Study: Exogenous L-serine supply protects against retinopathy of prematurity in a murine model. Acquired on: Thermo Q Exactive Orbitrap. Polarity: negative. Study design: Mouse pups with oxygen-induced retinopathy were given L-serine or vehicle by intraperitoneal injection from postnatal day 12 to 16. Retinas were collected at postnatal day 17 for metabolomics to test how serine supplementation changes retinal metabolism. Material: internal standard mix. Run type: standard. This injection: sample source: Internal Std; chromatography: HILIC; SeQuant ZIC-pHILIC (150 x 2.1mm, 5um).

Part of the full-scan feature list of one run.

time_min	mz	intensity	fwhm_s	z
1.42	179.0559	6.1e4	154	-
1.42	138.0294	6.1e4	105	-
1.42	218.1033	5.3e4	84	-
1.42	203.0561	5.2e4	11	-
1.42	180.0763	3.9e4	128	-
1.46	212.0928	9.5e4	188	-
1.46	95.0602	3.9e4	175	-
1.48	130.0396	7.9e5	178	1
1.48	118.0396	6.8e5	165	-
1.48	171.0661	6.4e5	187	-
1.48	157.0505	6.0e5	186	1
1.48	90.0085	4.2e5	103	-
1.48	202.0720	1.7e5	140	-
1.48	169.0504	8.5e4	102	-
1.48	115.0288	6.3e4	82	-
1.48	182.0457	5.7e4	135	-
1.48	134.0582	5.5e4	174	-
1.48	197.0818	4.2e4	87	-
1.48	172.0502	4.0e4	52	-
1.51	214.0720	1.1e5	140	1
1.51	196.0614	1.0e5	140	-
1.51	211.0723	9.0e4	174	-
1.51	170.0457	5.7e4	102	-
1.51	178.0719	4.5e4	102	-
1.53	200.0563	6.4e4	116	-
1.53	108.0319	5.6e4	110	-
1.53	107.0151	4.7e4	15	-
1.53	215.0924	4.1e4	39	-
1.55	183.0661	1.3e5	186	-
1.55	229.0830	6.7e4	135	-
1.55	227.1037	5.4e4	153	-
1.55	172.0694	5.1e4	101	-
1.55	121.0586	4.4e4	80	-
1.58	237.0881	6.5e4	117	-
1.58	92.0322	4.3e4	134	-
1.67	106.0196	1.3e5	16	-
1.69	104.0241	6.1e4	23	-
1.71	117.0444	4.1e4	70	-
1.73	187.0610	1.7e5	187	1
1.73	176.0814	6.7e4	166	-
